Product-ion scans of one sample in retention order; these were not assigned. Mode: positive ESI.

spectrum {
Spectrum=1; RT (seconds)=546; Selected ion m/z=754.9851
|MZ|Relative intensity|
|---|---|
|184.0735|100|
|227.2001|9|
|199.1698|8|
|185.0770|4|
|255.2324|4|
|171.1385|3|
}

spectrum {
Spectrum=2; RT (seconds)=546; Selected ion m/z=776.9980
|MZ|Relative intensity|
|---|---|
|184.0734|100|
|227.2011|22|
|199.1703|17|
|255.2321|17|
|171.1372|13|
|185.0764|8|
|389.3042|5|
|773.6231|4|
|603.5378|4|
|133.0855|3|
|385.2755|3|
|605.5522|3|
|200.1741|3|
|774.6221|3|
|256.2342|3|
|146.9822|3|
|774.5982|2|
|719.4678|2|
|228.2024|2|
|349.1842|2|
|177.1122|2|
|186.0781|2|
}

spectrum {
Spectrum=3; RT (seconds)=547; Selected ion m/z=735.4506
|MZ|Relative intensity|
|---|---|
|735.4492|100|
|184.0731|63|
|227.2007|25|
|199.1693|19|
|255.2309|8|
|171.1387|6|
|185.0781|5|
|200.1720|3|
|732.5883|3|
|228.2055|2|
|256.2332|2|
|599.5038|2|
|172.1414|2|
|733.5895|2|
|125.0013|2|
|133.0878|1|
|89.0590|1|
|732.4490|1|
}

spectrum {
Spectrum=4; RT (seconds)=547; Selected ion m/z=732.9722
|MZ|Relative intensity|
|---|---|
|184.0738|100|
|227.2011|30|
|339.2907|23|
|199.1692|20|
|255.2333|9|
|171.1383|7|
|185.0759|6|
|340.2908|5|
|228.2033|4|
|392.2912|3|
|589.5533|3|
|307.3020|3|
|730.5428|3|
|200.1703|2|
}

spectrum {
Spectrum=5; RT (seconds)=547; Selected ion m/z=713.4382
|MZ|Relative intensity|
|---|---|
|713.4367|100|
|227.2013|23|
|199.1693|19|
|184.0738|16|
|575.5052|15|
|255.2323|8|
|171.1394|6|
|576.5069|5|
|228.2034|3|
|200.1730|3|
|133.0852|3|
|95.0865|3|
|256.2340|2|
|183.1753|2|
|155.1447|2|
|217.1061|1|
|349.1902|1|
|711.4331|1|
|185.0786|1|
|339.2950|1|
|710.4283|1|
|109.1024|1|
}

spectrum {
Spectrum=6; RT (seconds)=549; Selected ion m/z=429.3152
|MZ|Relative intensity|
|---|---|
|326.2909|100|
|268.2997|34|
|429.3135|26|
|327.2996|20|
|269.3033|12|
|280.2988|10|
|412.2882|10|
|283.2447|7|
|116.0506|6|
|309.2569|5|
|162.0228|5|
|328.2887|4|
|83.0882|4|
|130.0497|4|
|266.2849|3|
|85.1024|3|
|116.0177|3|
|69.0703|3|
|144.0133|3|
}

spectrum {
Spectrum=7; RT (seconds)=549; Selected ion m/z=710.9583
|MZ|Relative intensity|
|---|---|
|227.2016|100|
|184.0728|95|
|199.1690|88|
|255.2324|65|
|575.5018|52|
|171.1391|46|
|337.2716|33|
|228.2031|17|
|200.1708|14|
|363.2855|13|
|183.1749|10|
|172.1407|8|
|481.2625|8|
|81.0714|8|
|393.2064|7|
|131.0714|7|
|350.2455|7|
|89.0598|7|
|133.0881|7|
|256.2390|6|
|525.2932|6|
}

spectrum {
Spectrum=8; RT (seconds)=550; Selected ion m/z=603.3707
|MZ|Relative intensity|
|---|---|
|603.3719|100|
|311.2948|31|
|312.2981|7|
|89.0593|1|
|391.1922|1|
|227.1974|1|
|111.0424|1|
|349.1868|1|
|437.2422|1|
|311.2348|1|
|305.1533|1|
|375.1983|1|
|313.2999|1|
|523.2618|1|
|600.8558|1|
|133.0864|1|
|184.0776|1|
}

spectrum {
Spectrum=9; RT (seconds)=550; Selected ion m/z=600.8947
|MZ|Relative intensity|
|---|---|
|311.2942|100|
|312.2977|24|
|313.3035|5|
|133.0834|4|
|99.0443|3|
|177.1129|3|
|123.1162|2|
|391.1973|2|
|479.2426|2|
|113.0577|2|
}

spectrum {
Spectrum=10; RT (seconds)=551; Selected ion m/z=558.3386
|MZ|Relative intensity|
|---|---|
|311.2946|100|
|558.3350|43|
|227.2011|17|
|171.1409|16|
|312.3009|14|
|199.1708|14|
|133.0815|5|
}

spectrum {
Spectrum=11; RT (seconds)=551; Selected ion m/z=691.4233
|MZ|Relative intensity|
|---|---|
|691.4232|100|
|184.0726|36|
|227.2020|25|
|199.1697|16|
|255.2286|11|
|228.2080|7|
|549.4866|6|
|133.0841|5|
|171.1362|5|
|155.1427|4|
|295.2247|4|
|256.2303|3|
|200.1731|3|
}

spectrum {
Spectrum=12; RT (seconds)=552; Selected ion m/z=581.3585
|MZ|Relative intensity|
|---|---|
|581.3581|100|
|311.2942|31|
|312.2970|9|
|313.3040|2|
|435.2223|2|
|391.1942|1|
|184.0760|1|
|311.2346|1|
|133.0843|1|
|436.2157|1|
|479.2466|1|
}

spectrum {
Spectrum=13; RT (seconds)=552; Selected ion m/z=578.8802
|MZ|Relative intensity|
|---|---|
|311.2943|100|
|312.2984|22|
|133.0849|5|
|313.3015|4|
|89.0611|4|
|99.0438|4|
|109.1016|3|
|479.2474|3|
|435.2246|3|
|177.1106|3|
|95.0877|2|
|391.2006|2|
|129.0552|2|
|305.1557|2|
}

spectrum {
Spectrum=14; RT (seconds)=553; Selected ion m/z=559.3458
|MZ|Relative intensity|
|---|---|
|559.3456|100|
|311.2941|30|
|312.2973|6|
|391.1972|2|
|227.2017|2|
|503.2457|1|
|313.3033|1|
|347.1717|1|
|133.0846|1|
|435.2208|1|
|95.0865|1|
|89.0606|1|
}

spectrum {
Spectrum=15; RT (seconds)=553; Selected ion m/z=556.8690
|MZ|Relative intensity|
|---|---|
|311.2946|100|
|312.2975|24|
|111.0422|4|
|313.2997|4|
|435.2054|3|
|303.1407|3|
|133.0876|3|
|347.1680|3|
|391.1891|2|
|349.1816|2|
|479.2398|2|
}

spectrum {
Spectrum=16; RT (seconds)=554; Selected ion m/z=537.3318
|MZ|Relative intensity|
|---|---|
|537.3323|100|
|311.2939|32|
|312.2981|6|
|171.1379|2|
|227.2005|2|
|313.3001|1|
|347.1665|1|
|133.0880|1|
|95.0837|1|
|109.1042|1|
}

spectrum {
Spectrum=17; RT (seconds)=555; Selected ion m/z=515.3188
|MZ|Relative intensity|
|---|---|
|515.3201|100|
|311.2943|37|
|312.2984|8|
|184.0710|2|
|512.8140|2|
|347.1656|2|
|89.0592|1|
|477.2246|1|
}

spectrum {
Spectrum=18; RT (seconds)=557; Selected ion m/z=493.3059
|MZ|Relative intensity|
|---|---|
|493.3058|100|
|311.2923|24|
|298.2562|19|
|242.2851|10|
|491.3376|7|
}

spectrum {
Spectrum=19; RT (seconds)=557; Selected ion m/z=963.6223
|MZ|Relative intensity|
|---|---|
|963.6221|100|
|227.2007|28|
|311.2944|9|
|312.2984|7|
|961.6066|6|
|228.2043|4|
|133.0856|3|
|199.1690|3|
|177.1115|2|
|959.6749|1|
|960.6753|1|
|313.2994|1|
|171.1381|1|
|961.6812|1|
|89.0588|1|
|255.2343|1|
|481.2573|1|
|183.1755|1|
|525.2869|1|
|942.6457|1|
|707.4547|1|
|619.4030|1|
}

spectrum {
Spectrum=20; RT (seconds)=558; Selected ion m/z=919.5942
|MZ|Relative intensity|
|---|---|
|919.5953|100|
|917.5815|39|
|227.2009|29|
|311.2935|7|
|312.2998|6|
|228.2051|5|
|133.0856|4|
|612.5435|2|
|89.0598|2|
|177.1124|2|
|184.0755|1|
|255.2315|1|
|525.2880|1|
|307.2990|1|
|915.6511|1|
|199.1685|1|
|87.0453|1|
|313.2994|1|
|613.5540|1|
|481.2593|1|
|188.0919|1|
}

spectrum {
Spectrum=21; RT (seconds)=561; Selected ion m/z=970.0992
|MZ|Relative intensity|
|---|---|
|970.0959|100|
|227.2007|85|
|967.6440|15|
|228.2036|13|
|133.0849|6|
|967.1125|6|
|255.2325|4|
|968.1116|4|
|199.1700|4|
|89.0604|3|
|177.1117|2|
|575.3757|2|
|183.1742|2|
|525.2854|2|
|531.3521|2|
|663.4310|2|
}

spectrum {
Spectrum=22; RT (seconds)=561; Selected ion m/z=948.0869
|MZ|Relative intensity|
|---|---|
|948.0829|100|
|227.2008|87|
|228.2035|14|
|133.0861|6|
|945.6046|6|
|945.1019|5|
|946.1083|4|
|199.1694|4|
|255.2323|3|
|177.1131|3|
|183.1760|3|
|349.1835|2|
}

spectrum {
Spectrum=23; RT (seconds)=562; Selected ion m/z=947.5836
|MZ|Relative intensity|
|---|---|
|947.5822|100|
|227.2007|87|
|228.2042|14|
|945.1043|7|
|133.0855|6|
|945.6030|5|
|255.2332|5|
|199.1704|4|
|177.1120|3|
|183.1761|2|
|89.0599|2|
|936.5919|2|
}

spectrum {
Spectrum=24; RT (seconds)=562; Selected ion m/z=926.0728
|MZ|Relative intensity|
|---|---|
|926.0706|100|
|227.2008|83|
|228.2040|14|
|923.6205|12|
|133.0857|5|
|627.5343|4|
|923.0936|3|
|255.2318|3|
|199.1685|3|
|924.0909|3|
|183.1730|3|
|922.6120|2|
|177.1115|2|
|663.4323|2|
|89.0597|2|
|229.2077|2|
}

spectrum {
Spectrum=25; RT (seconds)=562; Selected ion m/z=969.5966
|MZ|Relative intensity|
|---|---|
|969.5954|100|
|227.2007|88|
|228.2034|13|
|133.0856|8|
|255.2327|8|
|967.6212|8|
|967.1195|5|
|199.1709|5|
|481.2659|4|
|177.1123|3|
|89.0605|3|
|525.2886|3|
|903.5542|3|
|882.0444|3|
|569.3173|2|
|171.1413|2|
|904.0588|2|
|393.2111|2|
|531.3516|2|
|229.2066|2|
|958.6091|2|
|619.4052|2|
}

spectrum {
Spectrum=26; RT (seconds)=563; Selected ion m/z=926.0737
|MZ|Relative intensity|
|---|---|
|926.0707|100|
|227.2009|76|
|228.2039|13|
|923.5952|4|
|133.0857|4|
|627.5340|3|
|199.1700|3|
|923.0893|3|
|255.2327|3|
|924.0896|3|
|183.1743|2|
|525.2873|2|
|177.1124|2|
|531.3542|2|
|619.4030|2|
|89.0606|2|
}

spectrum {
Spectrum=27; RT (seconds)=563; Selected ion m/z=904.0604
|MZ|Relative intensity|
|---|---|
|904.0574|100|
|227.2010|85|
|228.2045|14|
|603.5338|9|
|133.0856|5|
|901.5807|4|
|901.0812|3|
|199.1696|3|
|604.5366|3|
|183.1754|3|
|177.1125|3|
|255.2311|3|
|89.0600|2|
|902.0850|2|
}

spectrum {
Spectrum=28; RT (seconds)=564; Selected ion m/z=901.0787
|MZ|Relative intensity|
|---|---|
|227.2008|100|
|228.2049|17|
|133.0855|7|
|255.2323|4|
|901.0789|4|
|183.1751|4|
|199.1701|3|
|603.5341|3|
|89.0597|2|
|177.1121|2|
}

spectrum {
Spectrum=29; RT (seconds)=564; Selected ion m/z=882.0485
|MZ|Relative intensity|
|---|---|
|882.0461|100|
|227.2009|93|
|228.2040|15|
|879.5899|8|
|878.5894|5|
|133.0859|4|
|199.1690|3|
|255.2336|3|
|183.1757|3|
|611.5374|2|
|89.0599|2|
|880.0609|2|
|177.1122|2|
|879.0670|2|
}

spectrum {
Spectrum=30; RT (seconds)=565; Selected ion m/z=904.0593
|MZ|Relative intensity|
|---|---|
|904.0591|100|
|227.2009|76|
|228.2040|13|
|603.5341|9|
|255.2321|4|
|133.0858|4|
|901.5790|4|
|199.1696|3|
|901.0771|3|
|183.1742|3|
|604.5375|2|
|89.0605|2|
|902.0801|2|
|487.3249|2|
|481.2660|2|
|229.2072|2|
}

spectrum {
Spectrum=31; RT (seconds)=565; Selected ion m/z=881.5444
|MZ|Relative intensity|
|---|---|
|881.5441|100|
|227.2009|79|
|228.2042|14|
|133.0860|4|
|255.2324|4|
|879.0645|4|
|199.1694|3|
|183.1752|2|
|879.5634|2|
|89.0602|2|
|177.1116|2|
|481.2625|2|
}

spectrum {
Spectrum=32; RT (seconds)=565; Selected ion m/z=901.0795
|MZ|Relative intensity|
|---|---|
|227.2008|100|
|228.2044|16|
|133.0868|7|
|255.2309|6|
|901.0771|5|
|199.1694|5|
|603.5372|4|
|183.1756|3|
|177.1116|3|
|89.0606|2|
|481.2618|2|
}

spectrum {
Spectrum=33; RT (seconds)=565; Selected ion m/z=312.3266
|MZ|Relative intensity|
|---|---|
|312.3261|100|
|88.0767|11|
}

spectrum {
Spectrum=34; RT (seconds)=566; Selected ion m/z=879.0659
|MZ|Relative intensity|
|---|---|
|227.2009|100|
|228.2035|17|
|133.0860|6|
|603.5352|5|
|255.2328|5|
|199.1697|4|
|879.0635|4|
|183.1745|4|
|89.0600|3|
|177.1116|2|
|604.5401|2|
|481.2627|2|
}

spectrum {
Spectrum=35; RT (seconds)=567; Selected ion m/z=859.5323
|MZ|Relative intensity|
|---|---|
|859.5308|100|
|227.2009|71|
|228.2042|12|
|133.0863|3|
|255.2319|3|
|183.1754|3|
|199.1693|3|
|857.0530|2|
|857.5558|2|
|437.2360|1|
}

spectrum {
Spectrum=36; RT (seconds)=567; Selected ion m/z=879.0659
|MZ|Relative intensity|
|---|---|
|227.2009|100|
|228.2044|17|
|603.5356|8|
|255.2328|7|
|133.0860|5|
|199.1700|5|
|604.5395|4|
|183.1751|3|
|177.1124|3|
|481.2627|3|
|879.0618|3|
|89.0605|2|
|525.2869|2|
|531.3502|2|
}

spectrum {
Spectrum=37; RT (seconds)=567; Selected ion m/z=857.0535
|MZ|Relative intensity|
|---|---|
|227.2009|100|
|228.2044|16|
|133.0854|6|
|255.2323|5|
|199.1697|5|
|183.1749|4|
|177.1129|3|
|857.0530|3|
}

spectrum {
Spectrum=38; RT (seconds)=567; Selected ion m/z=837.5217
|MZ|Relative intensity|
|---|---|
|837.5175|100|
|227.2009|74|
|184.0735|22|
|228.2043|12|
|133.0858|4|
|183.1752|3|
|199.1704|3|
|255.2327|3|
|835.0419|2|
|177.1122|2|
|89.0599|2|
|481.2658|2|
|835.5360|1|
}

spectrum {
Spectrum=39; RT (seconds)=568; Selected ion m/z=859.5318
|MZ|Relative intensity|
|---|---|
|859.5304|100|
|227.2011|67|
|228.2045|10|
|255.2325|4|
|199.1696|3|
|133.0859|3|
|183.1745|2|
|857.5484|2|
|481.2652|2|
|857.0490|2|
|437.2389|1|
|184.0728|1|
|525.2877|1|
|177.1120|1|
}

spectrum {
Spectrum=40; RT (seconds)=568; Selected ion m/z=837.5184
|MZ|Relative intensity|
|---|---|
|837.5170|100|
|227.2008|63|
|184.0736|18|
|228.2044|10|
|255.2313|3|
|133.0855|3|
|199.1697|3|
|183.1747|2|
|835.0382|1|
|835.5354|1|
|487.3245|1|
|89.0597|1|
}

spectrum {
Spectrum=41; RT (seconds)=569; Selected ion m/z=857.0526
|MZ|Relative intensity|
|---|---|
|227.2009|100|
|228.2043|14|
|255.2322|8|
|133.0866|6|
|199.1695|5|
|183.1748|4|
|89.0592|3|
|177.1129|2|
|283.2634|2|
|857.0528|2|
|481.2614|2|
|171.1383|2|
|184.0740|2|
|443.2986|2|
}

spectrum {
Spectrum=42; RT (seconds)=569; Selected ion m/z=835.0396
|MZ|Relative intensity|
|---|---|
|227.2010|100|
|184.0737|22|
|228.2044|15|
|255.2328|7|
|199.1692|6|
|133.0854|5|
|183.1737|4|
|177.1121|2|
|835.0355|2|
}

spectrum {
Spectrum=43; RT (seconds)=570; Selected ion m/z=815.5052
|MZ|Relative intensity|
|---|---|
|184.0734|100|
|815.5042|93|
|227.2009|61|
|228.2043|10|
|185.0767|8|
|133.0860|3|
|255.2323|3|
|199.1698|2|
|183.1745|2|
}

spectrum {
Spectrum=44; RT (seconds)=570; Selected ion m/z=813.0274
|MZ|Relative intensity|
|---|---|
|184.0734|100|
|227.2008|46|
|228.2041|7|
|185.0764|5|
|133.0857|3|
|255.2321|2|
}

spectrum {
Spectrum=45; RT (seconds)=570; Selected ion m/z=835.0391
|MZ|Relative intensity|
|---|---|
|227.2008|100|
|184.0734|28|
|228.2041|19|
|133.0869|7|
|255.2332|6|
|199.1705|5|
|183.1752|4|
|171.1381|3|
|481.2613|2|
|443.2978|2|
|283.2636|2|
|177.1124|2|
|437.2366|2|
|487.3243|2|
|525.2881|2|
|185.0774|2|
}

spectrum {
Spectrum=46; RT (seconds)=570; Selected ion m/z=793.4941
|MZ|Relative intensity|
|---|---|
|793.4911|100|
|227.2007|68|
|184.0735|67|
|228.2040|11|
|605.5500|10|
|606.5533|6|
|185.0763|4|
|199.1705|4|
|183.1753|3|
|133.0844|2|
|255.2293|2|
|607.5576|1|
|89.0601|1|
}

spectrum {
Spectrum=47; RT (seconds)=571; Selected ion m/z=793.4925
|MZ|Relative intensity|
|---|---|
|793.4907|100|
|227.2007|61|
|184.0736|58|
|228.2039|10|
|605.5499|8|
|606.5520|4|
|185.0763|4|
|183.1741|3|
|255.2306|3|
|133.0858|3|
|199.1688|3|
}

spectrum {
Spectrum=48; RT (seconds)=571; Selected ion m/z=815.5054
|MZ|Relative intensity|
|---|---|
|184.0734|100|
|815.5040|99|
|227.2006|49|
|185.0764|9|
|228.2036|9|
|255.2318|3|
|199.1690|3|
|183.1739|2|
}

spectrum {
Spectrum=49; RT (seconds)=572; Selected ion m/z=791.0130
|MZ|Relative intensity|
|---|---|
|184.0733|100|
|227.2008|65|
|185.0770|13|
|228.2034|10|
|605.5505|9|
|787.6059|7|
|199.1707|4|
|183.1744|4|
|255.2317|4|
|606.5558|3|
|133.0851|3|
|788.6065|3|
|186.0776|2|
}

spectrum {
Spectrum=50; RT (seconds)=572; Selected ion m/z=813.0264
|MZ|Relative intensity|
|---|---|
|184.0735|100|
|227.2009|32|
|228.2045|5|
|185.0766|5|
|255.2315|3|
|199.1688|2|
}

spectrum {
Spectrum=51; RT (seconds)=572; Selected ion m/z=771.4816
|MZ|Relative intensity|
|---|---|
|771.4784|100|
|227.2009|56|
|184.0735|48|
|228.2039|9|
|185.0764|4|
|183.1746|3|
|255.2323|3|
|199.1698|3|
|133.0855|2|
|768.5880|2|
|709.5156|1|
|769.5919|1|
}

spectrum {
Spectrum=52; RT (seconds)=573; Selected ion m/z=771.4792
|MZ|Relative intensity|
|---|---|
|771.4785|100|
|184.0735|56|
|227.2006|54|
|228.2042|9|
|255.2312|3|
|185.0761|3|
|183.1748|3|
|199.1703|3|
|133.0865|2|
|709.5140|1|
|89.0601|1|
}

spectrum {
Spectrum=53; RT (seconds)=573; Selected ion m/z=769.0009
|MZ|Relative intensity|
|---|---|
|227.2008|100|
|184.0732|95|
|228.2048|16|
|185.0762|8|
|183.1749|6|
|625.5189|6|
|255.2320|6|
|133.0857|5|
|199.1699|5|
|626.5236|4|
|766.5734|3|
|765.5615|2|
|177.1122|2|
}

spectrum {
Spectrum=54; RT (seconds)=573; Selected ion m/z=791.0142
|MZ|Relative intensity|
|---|---|
|184.0734|100|
|227.2009|37|
|185.0768|11|
|605.5511|10|
|228.2043|7|
|787.6052|7|
|606.5533|4|
|788.6088|3|
|255.2319|2|
|199.1704|2|
}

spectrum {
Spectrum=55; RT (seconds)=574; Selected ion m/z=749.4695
|MZ|Relative intensity|
|---|---|
|184.0736|100|
|749.4645|65|
|227.2009|37|
|361.2742|25|
|387.2901|16|
|605.5503|9|
|746.6061|8|
|185.0762|7|
|390.2767|6|
|228.2046|6|
|362.2776|6|
|609.5247|5|
|747.6070|4|
|606.5543|4|
|388.2924|4|
|364.2614|2|
|183.1745|2|
|95.0862|2|
|610.5297|2|
|125.0000|2|
|203.1803|2|
}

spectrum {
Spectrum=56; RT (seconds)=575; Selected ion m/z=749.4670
|MZ|Relative intensity|
|---|---|
|184.0734|100|
|749.4651|72|
|227.2005|32|
|361.2739|25|
|387.2901|16|
|605.5513|8|
|185.0768|7|
|746.6053|7|
|390.2770|6|
|362.2765|5|
|609.5262|5|
|747.6104|5|
|388.2924|4|
|228.2041|4|
|606.5538|4|
|364.2613|3|
|610.5278|2|
|255.2321|2|
|203.1810|2|
}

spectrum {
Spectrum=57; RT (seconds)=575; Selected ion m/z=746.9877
|MZ|Relative intensity|
|---|---|
|184.0735|100|
|227.2009|24|
|361.2736|10|
|605.5504|7|
|185.0769|6|
|602.5221|6|
|387.2906|6|
|228.2047|4|
|744.5864|3|
|603.5250|3|
|606.5516|3|
|609.5262|2|
|362.2771|2|
|390.2762|2|
}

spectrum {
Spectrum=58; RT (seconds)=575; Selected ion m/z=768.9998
|MZ|Relative intensity|
|---|---|
|184.0734|100|
|227.2005|50|
|228.2041|9|
|185.0772|7|
|625.5220|6|
|255.2323|4|
|626.5234|3|
|199.1707|3|
|766.5717|3|
|765.5609|3|
|171.1383|2|
|283.2626|2|
|183.1751|2|
|133.0858|2|
}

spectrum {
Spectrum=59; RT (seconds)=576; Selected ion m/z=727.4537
|MZ|Relative intensity|
|---|---|
|727.4514|100|
|184.0731|75|
|227.2011|38|
|361.2747|32|
|362.2764|10|
|228.2038|7|
|364.2609|6|
|279.2686|6|
|724.6032|4|
|203.1798|4|
|185.0766|4|
|583.5104|4|
|266.2861|3|
|339.2879|3|
|199.1705|3|
|119.0856|2|
|365.2667|2|
|255.2297|2|
|183.1737|2|
|109.1004|2|
|121.1009|2|
|725.6108|2|
}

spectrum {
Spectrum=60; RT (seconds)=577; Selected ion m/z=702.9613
|MZ|Relative intensity|
|---|---|
|184.0736|100|
|227.2003|25|
|384.3262|5|
|185.0773|4|
|228.2039|3|
|183.1742|2|
}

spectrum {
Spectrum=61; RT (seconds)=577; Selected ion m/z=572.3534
|MZ|Relative intensity|
|---|---|
|572.3536|100|
|227.2012|19|
|199.1689|18|
|184.0726|5|
|255.2332|4|
|171.1394|4|
|200.1695|2|
|228.2020|2|
|256.2416|1|
|529.3365|1|
}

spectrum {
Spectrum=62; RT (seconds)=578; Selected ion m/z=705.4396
|MZ|Relative intensity|
|---|---|
|184.0736|100|
|705.4386|51|
|227.2009|19|
|185.0782|6|
|228.2029|3|
|124.9995|2|
}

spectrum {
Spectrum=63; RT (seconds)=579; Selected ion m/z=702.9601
|MZ|Relative intensity|
|---|---|
|184.0734|100|
|227.2010|20|
|185.0765|4|
|228.2029|3|
}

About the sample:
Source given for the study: food metagenome
MS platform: maXis
Sample: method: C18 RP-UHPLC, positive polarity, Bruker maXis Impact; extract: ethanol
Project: GFOP - Food - Plate5 meat
Tags: Global FoodOmics, food, metabolome, meat, raw, microbiome
